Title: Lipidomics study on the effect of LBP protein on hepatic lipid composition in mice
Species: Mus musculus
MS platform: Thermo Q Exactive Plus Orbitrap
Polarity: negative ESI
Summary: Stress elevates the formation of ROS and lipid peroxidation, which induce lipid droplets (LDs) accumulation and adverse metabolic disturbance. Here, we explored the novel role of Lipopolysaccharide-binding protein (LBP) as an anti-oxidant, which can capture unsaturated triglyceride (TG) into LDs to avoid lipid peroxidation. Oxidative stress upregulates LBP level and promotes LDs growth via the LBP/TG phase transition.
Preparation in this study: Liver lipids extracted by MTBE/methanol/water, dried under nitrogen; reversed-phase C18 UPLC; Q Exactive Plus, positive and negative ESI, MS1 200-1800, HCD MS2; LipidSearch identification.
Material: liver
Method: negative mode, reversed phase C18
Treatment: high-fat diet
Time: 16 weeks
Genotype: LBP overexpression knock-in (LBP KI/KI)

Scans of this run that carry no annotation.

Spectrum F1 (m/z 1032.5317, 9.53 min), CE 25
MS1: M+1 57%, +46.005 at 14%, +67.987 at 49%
```text
  [89.901,3]
  [97.041,3]
  [112.984,100]
  [125.016,3]
  [136.908,5]
  [148.998,3]
  [180.897,4]
  [180.971,12]
  [248.900,6]
  [248.958,8]
  [585.848,3]
  [616.584,5]
  [676.045,4]
  [708.673,4]
```

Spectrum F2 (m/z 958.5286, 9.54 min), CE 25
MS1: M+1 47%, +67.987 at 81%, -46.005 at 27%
```text
  [118.965,4]
  [146.959,31]
  [174.954,100]
  [235.003,2]
  [412.041,2]
  [469.976,2]
  [890.583,3]
```

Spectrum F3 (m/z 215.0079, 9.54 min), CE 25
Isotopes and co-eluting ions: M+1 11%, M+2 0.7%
```text
  [214.959,1]
  [215.008,100]
  [215.057,1]
  [215.127,1]
```

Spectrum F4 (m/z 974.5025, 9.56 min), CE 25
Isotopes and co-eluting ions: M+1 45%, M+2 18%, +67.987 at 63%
```text
  [102.947,43]
  [146.937,100]
  [190.926,49]
  [233.195,5]
```

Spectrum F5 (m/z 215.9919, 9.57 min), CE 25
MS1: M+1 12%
```text
  [144.007,2]
  [215.991,100]
```

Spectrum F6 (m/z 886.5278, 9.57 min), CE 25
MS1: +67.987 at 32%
```text
  [102.955,100]
  [142.063,6]
  [175.786,6]
  [229.003,6]
  [241.010,17]
  [283.262,22]
  [284.265,8]
  [303.230,15]
  [304.235,7]
  [581.303,8]
  [657.432,7]
  [856.670,7]
```

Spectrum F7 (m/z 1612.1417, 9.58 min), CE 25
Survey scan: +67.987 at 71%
```text
  [85.394,3]
  [104.602,1]
  [110.930,2]
  [120.756,1]
  [161.094,1]
  [168.042,4]
  [175.582,1]
  [186.753,2]
  [224.067,2]
  [255.231,31]
  [279.232,4]
  [301.551,6]
  [305.246,100]
  [306.250,4]
  [406.655,1]
  [480.305,6]
  [552.250,2]
  [633.332,2]
  [719.044,2]
  [768.550,70]
  [769.547,7]
  [1321.124,2]
```

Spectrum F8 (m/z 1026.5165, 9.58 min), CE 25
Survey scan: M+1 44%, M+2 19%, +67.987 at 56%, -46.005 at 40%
```text
  [79.071,3]
  [110.934,3]
  [146.960,14]
  [174.954,100]
  [242.942,9]
```

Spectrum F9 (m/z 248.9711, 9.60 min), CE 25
```text
  [112.984,78]
  [180.911,14]
  [248.971,100]
```

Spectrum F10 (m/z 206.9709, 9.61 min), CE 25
```text
  [118.991,16]
  [121.028,3]
  [161.044,2]
  [162.981,100]
  [163.075,1]
  [164.894,3]
  [206.971,45]
```

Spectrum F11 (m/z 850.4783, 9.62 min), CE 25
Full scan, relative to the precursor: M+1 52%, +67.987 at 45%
```text
  [112.984,7]
  [255.230,45]
  [271.237,5]
  [279.230,100]
  [303.233,5]
  [327.231,9]
  [367.118,5]
  [452.278,6]
  [714.503,79]
  [726.844,5]
  [782.493,12]
  [788.807,5]
  [790.529,13]
```

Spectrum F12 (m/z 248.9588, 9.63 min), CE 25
```text
  [102.869,2]
  [112.984,100]
  [136.908,3]
  [180.910,23]
  [232.099,2]
  [246.092,2]
```

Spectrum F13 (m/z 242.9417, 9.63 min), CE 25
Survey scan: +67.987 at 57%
```text
  [110.023,1]
  [125.096,2]
  [144.886,2]
  [146.959,31]
  [174.954,100]
  [189.006,2]
  [200.054,2]
  [225.111,2]
  [225.148,2]
```

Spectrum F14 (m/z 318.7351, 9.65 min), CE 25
```text
  [78.665,2]
  [98.264,2]
  [126.216,2]
  [194.069,2]
  [209.972,2]
  [259.704,2]
  [318.735,100]
```

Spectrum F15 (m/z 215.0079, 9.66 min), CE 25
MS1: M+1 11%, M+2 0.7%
```text
  [214.959,1]
  [215.008,100]
  [215.056,1]
```

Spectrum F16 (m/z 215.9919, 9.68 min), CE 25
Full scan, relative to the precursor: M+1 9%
```text
  [144.007,2]
  [215.991,100]
```

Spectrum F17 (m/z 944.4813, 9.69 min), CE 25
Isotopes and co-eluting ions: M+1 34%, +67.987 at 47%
```text
  [112.984,36]
  [279.231,100]
  [281.247,34]
  [333.968,5]
  [478.288,8]
  [740.519,89]
  [808.503,20]
```

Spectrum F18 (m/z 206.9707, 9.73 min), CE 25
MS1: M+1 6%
```text
  [118.991,15]
  [121.027,5]
  [139.006,1]
  [161.044,2]
  [162.981,100]
  [163.112,1]
  [164.894,3]
  [206.971,42]
```

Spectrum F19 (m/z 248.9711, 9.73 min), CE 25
```text
  [112.984,100]
  [126.903,1]
  [136.908,3]
  [154.972,1]
  [180.911,21]
  [180.971,2]
  [185.843,1]
  [198.922,1]
  [248.971,87]
```

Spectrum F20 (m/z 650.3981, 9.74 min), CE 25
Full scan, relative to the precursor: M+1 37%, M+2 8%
```text
  [85.953,9]
  [126.903,100]
  [162.194,10]
  [408.919,11]
  [505.537,10]
  [600.620,12]
  [617.289,11]
```

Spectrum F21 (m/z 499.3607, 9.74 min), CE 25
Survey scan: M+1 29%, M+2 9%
```text
  [97.064,6]
  [113.060,5]
  [125.095,100]
  [126.903,7]
  [158.976,8]
  [168.035,5]
  [174.954,11]
  [187.096,44]
  [226.963,7]
  [243.121,41]
  [255.231,90]
  [261.132,46]
  [294.885,16]
  [388.209,6]
  [499.359,42]
```

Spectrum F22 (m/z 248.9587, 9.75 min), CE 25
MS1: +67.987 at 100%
```text
  [112.984,100]
  [136.908,3]
  [180.910,24]
  [180.971,1]
  [198.920,1]
  [228.245,2]
```

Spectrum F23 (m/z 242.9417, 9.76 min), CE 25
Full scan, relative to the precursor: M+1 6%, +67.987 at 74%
```text
  [110.023,1]
  [146.959,29]
  [174.954,100]
  [225.149,1]
  [227.197,2]
```

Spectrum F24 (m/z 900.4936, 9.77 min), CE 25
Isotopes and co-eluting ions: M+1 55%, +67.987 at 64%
```text
  [112.984,13]
  [126.903,15]
  [168.023,17]
  [204.068,15]
  [283.261,44]
  [301.215,71]
  [303.230,39]
  [329.245,19]
  [419.255,19]
  [448.520,15]
  [702.644,15]
  [764.518,100]
  [769.276,14]
  [832.511,87]
```

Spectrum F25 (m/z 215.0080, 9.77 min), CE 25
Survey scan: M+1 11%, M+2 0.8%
```text
  [214.959,1]
  [215.008,100]
  [215.047,1]
  [215.057,1]
```

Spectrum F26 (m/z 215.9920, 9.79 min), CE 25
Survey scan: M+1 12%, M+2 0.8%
```text
  [144.007,2]
  [215.992,100]
```

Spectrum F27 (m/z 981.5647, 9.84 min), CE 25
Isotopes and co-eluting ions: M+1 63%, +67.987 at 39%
```text
  [168.044,5]
  [241.010,16]
  [278.104,6]
  [283.261,19]
  [331.263,21]
  [419.253,15]
  [543.461,6]
  [581.309,11]
  [724.998,6]
  [797.218,6]
  [913.574,100]
```

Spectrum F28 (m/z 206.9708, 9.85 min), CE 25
```text
  [118.991,16]
  [121.027,3]
  [139.005,2]
  [162.981,100]
  [163.110,1]
  [164.894,4]
  [206.971,44]
```

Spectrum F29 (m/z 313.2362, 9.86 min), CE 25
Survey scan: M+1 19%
```text
  [75.007,31]
  [92.915,3]
  [116.113,3]
  [141.154,3]
  [168.032,3]
  [176.899,5]
  [200.007,3]
  [230.242,4]
  [255.230,9]
  [267.046,4]
  [269.212,6]
  [313.236,100]
```

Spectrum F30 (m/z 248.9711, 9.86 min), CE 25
```text
  [75.893,1]
  [92.073,1]
  [112.984,68]
  [136.908,2]
  [180.911,15]
  [248.971,100]
```
